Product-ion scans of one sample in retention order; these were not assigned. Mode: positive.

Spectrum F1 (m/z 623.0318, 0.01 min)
269.923 4
287.936 4
289.931 7
331.944 12
351.952 8
353.948 4
393.964 21
395.961 5
413.971 13
415.967 14
455.982 19
457.979 6
475.991 21
477.986 34
540.004 90
541.008 11
558.015 29
623.032 100

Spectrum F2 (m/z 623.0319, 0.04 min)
269.924 4
289.932 6
329.948 4
331.945 12
333.941 4
351.951 9
393.964 22
413.972 13
415.966 13
455.983 19
457.980 6
475.990 21
477.986 35
478.986 4
540.004 92
541.007 10
558.015 30
623.031 100

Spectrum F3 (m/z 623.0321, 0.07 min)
289.931 7
290.915 4
331.944 10
351.951 8
353.947 6
373.956 5
393.964 22
395.961 5
413.971 13
415.968 12
455.983 18
457.978 6
475.991 21
477.986 36
540.004 92
541.006 10
558.016 29
623.032 100

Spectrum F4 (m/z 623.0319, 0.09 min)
289.932 7
291.927 4
329.948 4
331.944 11
351.952 8
353.947 4
393.964 20
395.960 4
413.971 13
415.967 14
455.984 19
457.979 6
475.990 20
477.986 36
540.004 87
541.007 10
558.016 29
623.032 100

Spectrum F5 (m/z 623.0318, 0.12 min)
125.966 4
269.924 4
289.933 6
291.926 4
331.945 11
351.952 8
373.956 4
393.964 20
413.970 14
415.967 11
455.984 18
457.980 5
475.990 20
477.986 36
540.004 91
541.007 10
558.016 31
623.032 100

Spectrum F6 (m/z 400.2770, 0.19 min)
115.933 60
117.932 9
133.946 31
151.957 6
245.928 6
247.916 6
248.917 5
274.921 8
287.938 9
295.968 12
316.976 5
373.962 5
375.955 9
395.964 6
398.260 6
400.275 100

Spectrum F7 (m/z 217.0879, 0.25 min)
69.036 5
90.062 5
91.023 8
105.043 6
108.053 11
116.045 5
116.080 5
120.031 32
121.038 9
130.095 5
134.829 5
160.110 5
169.119 8
174.131 6
186.093 28
200.110 8
200.958 8
217.088 100

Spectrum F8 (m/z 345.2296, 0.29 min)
86.065 19
95.018 4
95.055 11
100.083 100
101.087 5
105.041 23
114.101 18
121.040 4
123.055 10
140.083 23
148.089 5
158.094 4
169.102 6
172.112 4
177.107 4
186.130 8
198.958 4
214.128 15

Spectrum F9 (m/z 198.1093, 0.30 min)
77.005 3
79.022 10
80.025 2
91.024 5
95.020 3
103.025 18
104.029 2
105.016 2
105.042 100
106.045 7
107.056 2
110.032 1
120.032 2
133.076 7
134.080 1
182.064 16
183.068 3
198.108 5

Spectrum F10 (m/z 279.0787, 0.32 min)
92.019 26
105.041 58
106.044 6
108.017 63
114.100 30
122.045 10
124.061 100
125.065 7
148.089 28
155.989 43
186.014 26
204.026 52
207.132 6
213.096 22
261.979 21
277.004 30
277.178 8
279.078 11

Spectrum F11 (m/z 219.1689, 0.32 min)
79.022 4
103.026 9
105.042 100
106.045 6
115.096 1
149.084 12
219.169 45

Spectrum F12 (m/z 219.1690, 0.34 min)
79.022 5
103.025 8
105.042 100
106.045 6
149.084 10
219.169 41

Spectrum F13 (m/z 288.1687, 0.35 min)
81.038 3
84.013 6
88.044 3
95.056 10
98.031 5
99.051 3
105.042 9
112.085 7
123.054 11
138.031 3
140.083 100
141.068 5
141.086 8
158.096 71
159.099 6
176.108 7
228.144 47
229.147 6

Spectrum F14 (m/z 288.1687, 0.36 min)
84.013 4
88.045 4
95.056 12
98.031 6
99.051 4
105.042 22
112.085 8
123.054 13
138.031 5
140.083 100
141.067 8
141.085 8
148.090 5
158.096 73
159.100 6
176.109 8
228.144 47
229.146 6

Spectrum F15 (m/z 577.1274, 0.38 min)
193.066 1
278.033 7
279.035 1
376.076 8
377.080 2
378.089 3
406.124 2
407.027 3
448.136 52
449.139 13
450.140 3
461.077 2
505.068 3
506.071 1
507.082 1
533.136 7
534.141 1
577.127 100

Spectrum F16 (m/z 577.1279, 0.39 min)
193.065 2
278.033 6
296.172 4
349.182 1
376.075 8
377.078 2
378.090 3
406.125 3
407.027 3
448.136 58
449.140 14
450.135 4
461.075 2
505.065 3
507.083 2
533.136 6
534.137 2
577.128 100

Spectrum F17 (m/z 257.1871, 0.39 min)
79.022 6
103.025 7
105.042 100
106.045 6
153.116 9
157.079 4
186.096 4
187.104 31
188.108 4
200.077 3
201.121 4
213.087 4
214.093 4
229.119 5
241.081 6
242.091 4
255.230 4
257.188 77

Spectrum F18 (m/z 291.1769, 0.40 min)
79.022 5
103.026 8
105.041 100
106.045 8
109.036 5
119.058 6
121.075 8
131.060 5
145.078 6
149.072 4
167.084 5
187.103 10
229.117 5
233.139 5
241.080 4
242.091 6
289.216 10
291.174 91

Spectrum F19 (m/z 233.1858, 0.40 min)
79.022 7
84.050 13
91.024 9
103.026 18
105.042 100
106.044 9
117.045 5
121.040 5
128.037 6
131.060 5
134.072 5
145.078 8
147.057 5
148.085 7
160.055 10
162.105 13
163.102 9
233.185 38

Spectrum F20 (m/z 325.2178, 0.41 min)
65.005 2
84.049 18
86.065 41
87.068 2
91.024 100
92.027 8
105.042 6
112.048 3
131.060 1
132.055 1
134.072 1
148.089 7
149.092 1
205.117 1
233.149 68
234.153 10
323.200 3
325.217 8

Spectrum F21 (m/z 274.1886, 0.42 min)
81.038 5
84.013 7
95.056 25
98.031 8
98.067 3
99.051 5
105.041 12
112.084 10
123.054 11
140.083 100
141.086 8
158.096 85
159.099 8
169.101 5
186.129 12
204.141 5
256.177 8
272.207 3

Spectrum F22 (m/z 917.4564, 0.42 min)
252.120 4
270.115 2
272.148 12
273.151 1
298.108 2
323.199 1
351.195 2
368.221 2
369.206 100
370.209 20
371.212 4
486.276 2
521.249 14
522.252 4
523.255 1
549.245 8
550.247 3
646.300 1

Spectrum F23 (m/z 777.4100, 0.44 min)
88.045 16
164.086 86
165.089 10
176.050 7
222.096 8
224.112 15
250.093 12
263.162 24
291.159 13
354.162 16
362.199 16
372.173 13
406.228 8
469.229 16
487.240 100
488.244 31
759.399 7
777.409 17

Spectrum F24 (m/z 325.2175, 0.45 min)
84.049 16
86.065 44
91.024 100
92.028 8
95.056 6
103.026 4
105.042 31
107.057 4
112.049 4
140.084 4
148.089 10
172.112 5
233.149 80
234.152 15
242.159 12
264.143 7
323.190 4
325.217 10

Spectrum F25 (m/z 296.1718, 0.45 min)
91.024 4
95.055 4
105.041 26
106.045 4
107.058 5
109.073 4
117.042 4
118.046 4
119.060 8
121.039 5
121.075 12
133.077 8
147.094 19
175.091 13
207.123 4
294.191 7
294.267 100
296.174 6

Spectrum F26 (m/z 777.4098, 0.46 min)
88.045 18
164.086 91
165.089 11
176.051 8
222.096 9
224.112 18
250.093 14
263.162 28
291.159 13
354.162 18
362.199 17
372.173 15
406.228 7
469.230 16
487.240 100
488.244 30
759.398 7
777.409 15

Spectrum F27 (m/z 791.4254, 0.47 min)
88.045 6
164.086 25
178.103 100
179.106 13
222.096 4
224.112 7
250.094 5
277.179 11
305.175 7
354.163 9
372.173 7
376.216 9
420.244 4
469.229 8
487.241 63
488.244 19
773.416 4
791.425 16

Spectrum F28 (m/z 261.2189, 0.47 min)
79.022 2
91.024 1
101.079 1
103.025 3
105.041 55
106.045 4
130.134 13
131.136 1
138.104 1
141.114 1
157.148 5
172.091 1
189.120 1
190.104 1
205.152 10
206.154 1
259.203 5
261.219 100

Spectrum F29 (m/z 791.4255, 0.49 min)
88.045 14
164.086 81
165.089 9
176.050 6
178.103 21
222.096 8
224.112 13
250.093 11
277.179 24
305.175 11
354.162 17
372.174 12
376.216 17
420.243 6
469.229 15
487.240 100
488.244 31
791.425 18

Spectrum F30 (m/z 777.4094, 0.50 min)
88.045 14
150.068 8
164.086 66
165.089 7
222.096 11
224.112 15
250.093 11
263.163 26
291.159 14
354.161 17
362.200 17
372.173 14
406.228 9
469.229 17
487.241 100
488.242 32
759.396 7
777.408 15

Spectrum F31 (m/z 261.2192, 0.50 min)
79.021 2
91.024 2
101.078 3
103.025 5
105.042 54
106.045 5
117.041 1
119.060 1
128.117 1
130.134 18
131.061 1
131.138 1
143.062 1
157.148 6
189.119 2
205.152 9
259.203 2
261.219 100

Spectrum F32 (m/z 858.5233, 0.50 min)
164.085 2
425.198 5
426.204 1
443.210 2
457.227 4
475.240 1
540.268 2
558.277 8
559.281 3
572.291 1
590.303 2
671.363 10
672.368 3
703.391 2
826.496 4
827.499 2
856.505 3
858.523 100

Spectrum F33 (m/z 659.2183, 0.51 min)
192.082 4
257.115 4
313.144 5
347.180 3
359.096 3
417.135 6
431.111 8
475.107 3
517.280 3
557.186 9
558.188 3
583.313 6
615.229 35
616.231 12
617.252 3
656.353 3
657.362 3
659.218 100

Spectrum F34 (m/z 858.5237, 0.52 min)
164.086 1
425.200 7
426.203 2
443.212 3
457.227 4
475.238 1
540.268 1
558.277 9
559.282 3
572.292 1
590.303 3
671.364 10
672.366 4
703.393 2
826.497 5
827.501 3
856.508 4
858.524 100

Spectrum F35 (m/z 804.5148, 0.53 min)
134.072 55
135.075 7
156.116 30
178.103 100
179.106 11
214.127 10
242.124 11
287.221 5
354.161 5
402.290 41
403.216 47
403.293 9
404.219 13
474.256 5
487.240 28
488.244 8
500.273 5
518.283 12

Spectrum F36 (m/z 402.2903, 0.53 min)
72.047 5
88.045 6
105.041 18
115.933 4
119.046 5
131.061 4
132.077 4
133.946 5
134.072 83
135.074 5
140.083 3
150.070 4
156.116 100
157.120 8
178.103 20
214.125 12
242.123 4
400.273 16

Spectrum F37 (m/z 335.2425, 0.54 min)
95.056 4
105.041 18
109.073 3
119.059 3
121.075 7
135.093 3
140.083 7
147.094 3
186.129 4
222.205 21
243.171 14
256.177 15
276.256 39
277.260 6
278.160 7
285.184 3
315.196 3
335.242 100

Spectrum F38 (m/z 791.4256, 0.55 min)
88.045 15
164.086 100
165.089 11
176.051 7
222.097 9
224.112 15
250.093 13
277.179 30
278.182 6
305.175 12
354.162 18
372.173 14
376.215 18
420.244 7
469.229 15
487.240 97
488.243 30
791.425 14

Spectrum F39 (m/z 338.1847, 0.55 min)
95.056 16
99.051 9
105.041 13
112.084 8
116.045 6
123.054 14
140.083 56
141.068 8
169.101 10
186.130 31
256.177 100
257.180 11
277.260 5
278.161 52
279.164 5
335.241 4
336.245 18
338.185 31

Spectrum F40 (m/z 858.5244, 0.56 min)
164.085 13
425.199 7
457.230 4
547.119 4
558.277 10
559.281 4
565.154 6
567.153 7
581.077 16
582.080 4
583.088 18
584.091 5
585.088 6
671.366 11
672.364 4
826.497 5
856.506 8
858.523 100

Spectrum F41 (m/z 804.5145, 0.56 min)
134.072 50
135.075 5
156.116 25
178.103 100
179.106 11
214.127 7
242.124 8
287.223 4
354.161 4
402.290 31
403.217 34
403.292 7
404.221 8
487.242 29
488.244 8
500.272 4
518.283 9
786.504 5

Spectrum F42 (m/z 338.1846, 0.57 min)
81.038 4
95.055 22
99.051 16
105.041 15
112.084 11
116.043 5
123.055 18
140.083 50
141.068 8
141.085 5
169.102 9
186.130 24
256.177 100
257.181 13
278.160 37
279.163 6
336.244 11
338.184 28

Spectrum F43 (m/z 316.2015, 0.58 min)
81.037 3
84.013 4
95.056 20
99.051 8
105.042 3
112.085 8
116.043 4
123.054 14
140.083 100
141.068 5
141.086 7
158.095 21
168.117 5
169.101 7
186.130 25
187.130 3
256.177 45
257.180 6

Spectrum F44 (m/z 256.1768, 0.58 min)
79.022 8
81.037 20
84.013 13
91.021 5
95.056 62
98.031 13
98.067 5
99.051 14
105.041 15
111.053 6
112.084 20
123.055 27
140.083 100
141.068 8
141.089 5
169.102 7
186.129 16
256.178 34

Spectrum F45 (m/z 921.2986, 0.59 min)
100.083 100
101.087 6
171.986 2
182.008 3
200.019 4
327.217 3
353.018 3
541.084 4
577.062 4
579.058 3
581.077 3
583.088 3
827.282 3
885.323 45
886.326 19
887.322 21
888.324 9
921.299 45

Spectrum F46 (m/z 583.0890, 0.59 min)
86.065 8
242.159 8
264.016 4
270.157 23
360.080 5
393.012 4
394.043 11
418.125 37
419.127 7
452.086 64
453.090 13
454.084 21
455.085 4
547.115 58
548.119 14
549.119 7
581.078 100
583.086 63

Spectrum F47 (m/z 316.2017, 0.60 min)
81.038 6
84.013 3
95.056 26
98.031 6
98.066 3
99.051 10
112.085 10
123.054 20
140.083 100
141.067 6
141.086 7
158.096 23
168.117 4
169.101 8
186.130 27
187.114 4
256.177 43
257.181 5

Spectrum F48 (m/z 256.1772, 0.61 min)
79.021 8
81.038 14
84.014 8
93.040 10
95.056 63
98.030 23
98.067 10
99.052 15
105.043 12
112.085 19
123.054 29
140.083 100
141.068 15
156.117 11
169.102 14
170.132 8
186.129 21
256.177 27

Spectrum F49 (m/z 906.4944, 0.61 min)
100.083 29
116.043 15
156.079 10
243.156 50
326.223 16
369.104 19
372.185 80
373.188 21
409.337 46
410.340 11
453.328 84
454.160 100
454.331 24
455.164 19
470.354 9
544.372 13
779.392 8
906.491 19

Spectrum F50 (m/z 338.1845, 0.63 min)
81.038 10
95.055 22
98.031 5
99.051 18
105.041 12
112.084 6
123.055 25
140.083 58
141.067 14
169.102 8
186.131 27
187.115 11
256.177 100
257.180 12
278.160 37
279.164 6
336.243 8
338.184 34

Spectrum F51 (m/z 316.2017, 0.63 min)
81.038 7
84.013 3
95.055 23
98.031 7
99.051 8
105.041 6
112.085 11
123.054 20
140.083 100
141.067 6
141.086 6
158.096 22
168.117 4
169.101 9
186.130 24
187.115 4
256.177 43
257.180 6

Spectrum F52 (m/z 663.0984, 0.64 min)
211.982 7
250.036 3
380.060 3
400.054 5
438.107 100
439.109 21
440.104 30
441.107 6
567.098 7
568.099 2
569.092 3
597.111 2
627.121 75
628.124 25
629.117 32
630.121 7
631.120 2
663.098 25

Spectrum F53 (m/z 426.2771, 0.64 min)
91.023 2
105.041 9
131.060 2
134.073 3
140.992 19
147.091 2
155.008 7
156.117 3
173.021 30
174.026 2
276.217 100
277.221 21
278.224 3
326.168 3
394.252 6
423.242 3
424.243 3
426.274 46

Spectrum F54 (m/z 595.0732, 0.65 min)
107.057 9
153.973 11
163.995 5
171.986 50
182.007 57
183.010 5
189.998 13
200.019 100
201.023 9
224.021 17
312.984 6
353.017 51
354.020 9
355.015 4
371.029 45
372.031 7
373.026 4
595.072 9

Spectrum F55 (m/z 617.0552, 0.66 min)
171.985 2
182.008 2
200.019 4
353.018 3
371.028 4
394.042 3
452.086 24
453.089 6
454.084 8
537.088 2
540.003 3
581.078 100
582.080 28
583.076 39
584.077 7
585.076 2
597.069 2
617.055 7

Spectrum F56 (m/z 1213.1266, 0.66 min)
371.030 1
581.078 74
582.081 21
583.076 30
584.078 8
585.074 3
595.071 3
596.075 2
597.070 7
598.073 3
599.068 3
617.055 100
618.058 28
619.052 71
620.055 18
621.050 14
622.052 3

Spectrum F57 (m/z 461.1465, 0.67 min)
86.065 40
107.057 31
140.083 10
143.039 8
153.068 5
153.973 6
171.037 5
171.986 32
196.024 78
197.027 9
214.036 100
215.040 12
216.034 5
312.984 8
349.124 5
367.034 39
368.035 8
385.046 19

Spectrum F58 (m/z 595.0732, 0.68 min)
107.057 8
153.973 11
171.986 50
182.007 54
183.010 5
189.998 13
200.020 100
201.022 10
224.022 17
312.984 7
353.018 50
354.020 8
355.015 4
371.029 44
372.032 7
432.140 9
561.132 17
595.075 9

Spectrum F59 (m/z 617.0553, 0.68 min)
171.986 2
182.007 2
200.019 4
353.018 3
371.028 3
394.043 4
452.087 24
453.090 5
454.084 8
537.088 2
540.004 4
581.078 100
582.081 27
583.075 38
584.078 7
585.074 2
597.070 2
617.055 6

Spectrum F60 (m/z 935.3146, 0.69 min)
85.057 2
100.083 100
101.086 7
171.985 1
196.024 2
214.036 3
267.193 2
327.218 2
555.100 3
591.078 3
593.077 2
827.280 2
899.337 43
900.339 20
901.336 20
902.338 7
903.337 2
935.314 50

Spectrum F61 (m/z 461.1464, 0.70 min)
86.065 41
107.057 33
140.083 10
143.038 10
153.973 7
171.035 5
171.986 32
196.024 80
197.027 7
214.036 100
215.039 12
216.032 5
312.984 8
336.169 20
349.123 6
367.034 41
368.038 9
385.044 20

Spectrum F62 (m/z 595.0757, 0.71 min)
153.973 8
171.986 42
182.007 37
189.998 10
200.019 78
214.036 17
224.021 14
353.018 39
354.021 8
367.034 9
371.029 35
385.045 11
432.140 53
433.144 10
466.103 25
468.105 10
561.132 100
562.135 20

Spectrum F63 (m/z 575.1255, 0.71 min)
109.073 5
153.973 7
171.986 37
173.052 5
178.012 6
189.998 9
196.024 47
197.027 5
214.036 100
215.039 10
216.034 5
238.038 14
312.984 8
367.034 37
368.037 7
385.045 33
386.048 6
575.126 4

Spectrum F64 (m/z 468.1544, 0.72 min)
100.083 100
101.086 7
107.057 23
140.083 4
143.038 7
146.095 5
153.973 4
171.986 19
196.024 53
197.027 5
214.036 59
215.040 5
252.181 8
312.983 4
356.132 5
367.034 18
368.038 4
385.044 7

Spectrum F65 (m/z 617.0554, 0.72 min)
264.017 4
393.014 6
393.965 6
415.968 4
452.086 26
453.089 6
454.085 9
455.984 4
475.991 7
477.986 9
540.004 27
558.016 9
581.078 100
582.081 28
583.075 41
584.077 7
614.417 6
617.056 6

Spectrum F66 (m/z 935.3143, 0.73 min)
85.057 2
100.083 100
101.086 6
171.986 3
196.025 4
214.037 6
267.194 2
327.218 4
367.033 2
555.100 3
591.078 3
593.076 2
827.276 3
899.337 39
900.341 19
901.337 19
902.338 7
935.314 44

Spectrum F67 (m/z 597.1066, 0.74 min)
171.986 10
182.008 8
200.019 17
278.034 8
353.017 11
371.028 7
394.043 7
432.140 57
433.142 13
466.103 39
467.106 9
468.102 14
517.142 6
561.132 100
562.135 28
563.132 12
595.093 72
597.104 85

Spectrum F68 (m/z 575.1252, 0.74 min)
107.057 4
109.073 6
153.973 7
171.985 34
173.052 3
178.012 6
189.998 9
196.025 46
197.027 4
214.036 100
215.039 11
216.034 4
238.038 14
312.985 7
367.034 36
368.036 7
385.045 32
386.048 6

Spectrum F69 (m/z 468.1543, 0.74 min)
100.083 100
101.086 6
107.057 29
140.082 10
143.038 8
146.094 8
153.973 7
171.985 24
196.024 70
197.027 9
214.036 81
215.039 9
252.182 15
270.194 7
312.985 7
356.132 6
367.034 28
385.046 11

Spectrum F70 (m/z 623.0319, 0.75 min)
289.931 5
291.926 4
331.944 10
351.952 7
393.964 17
395.959 4
413.970 12
415.966 12
455.983 16
457.979 6
475.990 19
477.986 31
478.986 4
540.005 85
541.006 10
558.016 30
623.032 100

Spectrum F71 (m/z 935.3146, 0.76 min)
100.083 100
101.086 6
170.097 10
171.986 10
196.025 13
214.037 17
267.193 8
327.218 11
367.035 9
385.046 8
555.101 8
591.079 7
827.280 7
899.337 62
900.339 31
901.336 29
902.338 11
935.313 66

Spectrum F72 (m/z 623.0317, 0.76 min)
269.925 4
289.931 4
291.926 4
329.948 4
331.944 10
351.952 7
353.947 4
393.964 18
413.972 11
415.967 11
455.983 16
457.980 5
475.990 17
477.986 34
540.004 84
541.007 10
558.015 28
623.032 100

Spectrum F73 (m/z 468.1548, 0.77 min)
100.083 88
107.057 27
140.083 6
143.038 7
146.094 12
153.972 7
171.986 29
196.024 77
197.027 7
214.036 100
215.040 9
252.181 15
270.194 8
312.986 7
356.130 7
367.035 38
385.044 15
397.301 6

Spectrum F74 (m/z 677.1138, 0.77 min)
211.982 7
264.053 7
380.062 3
400.054 8
402.050 2
452.122 100
453.126 24
454.120 32
455.123 5
581.114 8
582.121 2
583.113 3
641.137 95
642.139 31
643.135 39
644.137 8
645.134 2
677.114 32

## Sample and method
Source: Lyngbya sp.
Instrument: impact HD
This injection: extract: dichloromethane-methanol (2:1); setting: Puerto Rico; material: cyanobacterial biomass
Study: Moorena bouillonii extracts
